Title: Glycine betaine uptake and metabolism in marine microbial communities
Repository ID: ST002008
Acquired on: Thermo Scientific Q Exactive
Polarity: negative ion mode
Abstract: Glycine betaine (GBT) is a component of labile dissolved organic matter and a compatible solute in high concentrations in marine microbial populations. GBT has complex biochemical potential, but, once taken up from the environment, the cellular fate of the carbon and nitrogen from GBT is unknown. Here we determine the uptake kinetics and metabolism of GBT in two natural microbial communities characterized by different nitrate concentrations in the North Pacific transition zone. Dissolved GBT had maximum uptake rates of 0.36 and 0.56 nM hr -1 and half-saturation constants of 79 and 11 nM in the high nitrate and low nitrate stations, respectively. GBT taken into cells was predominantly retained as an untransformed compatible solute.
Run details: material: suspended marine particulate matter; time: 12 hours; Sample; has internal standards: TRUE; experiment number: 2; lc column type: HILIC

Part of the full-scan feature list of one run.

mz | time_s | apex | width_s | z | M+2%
116.0243 | 155 | 1.6e5 | 6 | - | -
61.0010 | 155 | 1.1e6 | 6 | - | -
226.1446 | 155 | 2.6e5 | 5 | - | -
237.1342 | 155 | 2.1e5 | 6 | - | -
63.9994 | 155 | 1.6e5 | 21 | - | -
165.0401 | 156 | 2.1e5 | 5 | - | -
89.0232 | 156 | 1.4e5 | 14 | - | -
128.0342 | 156 | 1.3e5 | 8 | - | -
142.0989 | 157 | 3.3e5 | 6 | - | -
156.9955 | 157 | 1.6e5 | 6 | - | -
157.0861 | 158 | 9.2e5 | 10 | - | -
167.0867 | 158 | 1.3e5 | 6 | - | -
154.9977 | 158 | 1.3e5 | 9 | - | -
569.2646 | 159 | 5.9e5 | 8 | 1 | -
181.9733 | 159 | 3.4e5 | 5 | - | -
185.1176 | 160 | 3.8e5 | 6 | - | -
212.1290 | 160 | 1.4e5 | 4 | - | -
87.0187 | 160 | 1.3e5 | 22 | - | -
93.0001 | 161 | 1.0e6 | 5 | - | -
169.0862 | 161 | 7.8e5 | 4 | - | -
487.3057 | 161 | 7.5e5 | 6 | 1 | 24
473.3109 | 161 | 3.7e5 | 4 | - | -
203.0927 | 161 | 1.5e5 | 8 | - | -
163.0617 | 162 | 1.1e6 | 4 | - | -
148.0506 | 162 | 1.1e6 | 4 | - | -
159.0666 | 162 | 1.0e6 | 4 | - | -
105.0446 | 162 | 9.9e5 | 6 | - | -
123.0552 | 162 | 9.9e5 | 4 | - | -
68.0129 | 162 | 9.6e5 | 4 | - | -
171.0665 | 162 | 9.4e5 | 5 | - | -
143.0703 | 162 | 9.2e5 | 9 | - | -
237.1241 | 162 | 8.9e5 | 4 | - | -
147.0667 | 162 | 8.2e5 | 4 | - | -
186.0778 | 162 | 8.2e5 | 4 | - | -
118.0399 | 162 | 7.8e5 | 4 | - | -
124.0505 | 162 | 7.8e5 | 5 | - | -
150.0663 | 162 | 7.5e5 | 5 | - | -
122.0348 | 162 | 6.9e5 | 4 | - | -
110.0348 | 162 | 6.7e5 | 5 | - | -
88.0391 | 162 | 6.5e5 | 5 | - | -
177.0773 | 162 | 6.3e5 | 6 | - | -
189.0773 | 162 | 6.3e5 | 6 | - | -
81.0446 | 162 | 6.3e5 | 7 | - | -
111.0552 | 162 | 6.2e5 | 4 | - | -
173.0820 | 162 | 6.1e5 | 4 | - | -
185.0817 | 162 | 5.6e5 | 5 | - | -
95.0239 | 162 | 5.4e5 | 4 | - | -
175.0617 | 162 | 5.2e5 | 6 | - | -
135.0910 | 162 | 4.3e5 | 4 | - | -
144.0557 | 162 | 4.1e5 | 4 | - | -
146.0714 | 162 | 4.1e5 | 5 | - | -
172.0620 | 162 | 3.9e5 | 7 | - | -
161.0820 | 162 | 3.7e5 | 5 | - | -
134.0713 | 162 | 3.6e5 | 6 | - | -
149.0458 | 162 | 3.5e5 | 6 | - | -
97.0395 | 162 | 3.3e5 | 4 | - | -
184.0621 | 162 | 3.1e5 | 6 | - | -
162.0776 | 162 | 2.8e5 | 11 | - | -
108.0554 | 162 | 2.7e5 | 5 | - | -
161.0458 | 162 | 2.7e5 | 7 | - | -
191.0929 | 162 | 2.6e5 | 9 | - | -
175.0969 | 162 | 2.2e5 | 4 | - | -
239.1055 | 162 | 2.1e5 | 6 | - | -
215.1284 | 162 | 1.9e5 | 4 | - | -
117.0185 | 162 | 1.9e5 | 16 | - | -
188.0931 | 162 | 1.8e5 | 7 | - | -
213.9633 | 162 | 1.6e5 | 6 | - | -
227.1045 | 162 | 1.6e5 | 6 | - | -
201.1127 | 162 | 1.4e5 | 12 | - | -
197.0819 | 162 | 1.4e5 | 6 | - | -
215.0925 | 162 | 1.3e5 | 5 | - | -
127.0753 | 162 | 1.3e5 | 5 | - | -
178.0264 | 163 | 1.0e6 | 4 | - | -
261.1375 | 163 | 1.0e6 | 4 | - | -
96.9589 | 163 | 9.6e5 | 8 | - | -
357.0617 | 163 | 9.4e5 | 4 | - | -
121.0753 | 163 | 8.8e5 | 3 | - | -
128.0832 | 163 | 7.6e5 | 4 | - | -
243.1600 | 163 | 6.0e5 | 4 | - | -
226.1578 | 163 | 6.0e5 | 5 | - | -
129.0547 | 163 | 4.5e5 | 5 | - | -
140.0093 | 163 | 4.4e5 | 4 | - | -
263.1346 | 163 | 4.4e5 | 3 | - | -
117.0545 | 163 | 3.5e5 | 4 | - | -
145.0860 | 163 | 3.3e5 | 4 | - | -
229.0384 | 163 | 3.2e5 | 4 | - | -
187.0970 | 163 | 3.2e5 | 4 | - | -
151.0391 | 163 | 2.9e5 | 16 | - | -
241.1444 | 163 | 2.5e5 | 4 | - | -
207.1499 | 163 | 1.9e5 | 4 | - | -
136.0696 | 163 | 1.9e5 | 4 | - | -
131.0352 | 164 | 1.0e6 | 6 | - | -
157.0510 | 164 | 9.5e5 | 4 | - | -
134.0349 | 164 | 7.1e5 | 5 | - | -
198.0780 | 164 | 5.8e5 | 4 | - | -
288.1567 | 164 | 4.9e5 | 10 | - | -
173.0459 | 164 | 2.4e5 | 9 | - | -
239.1397 | 164 | 2.0e5 | 7 | - | -
160.0619 | 164 | 1.8e5 | 11 | - | -
137.0346 | 164 | 1.8e5 | 14 | - | -
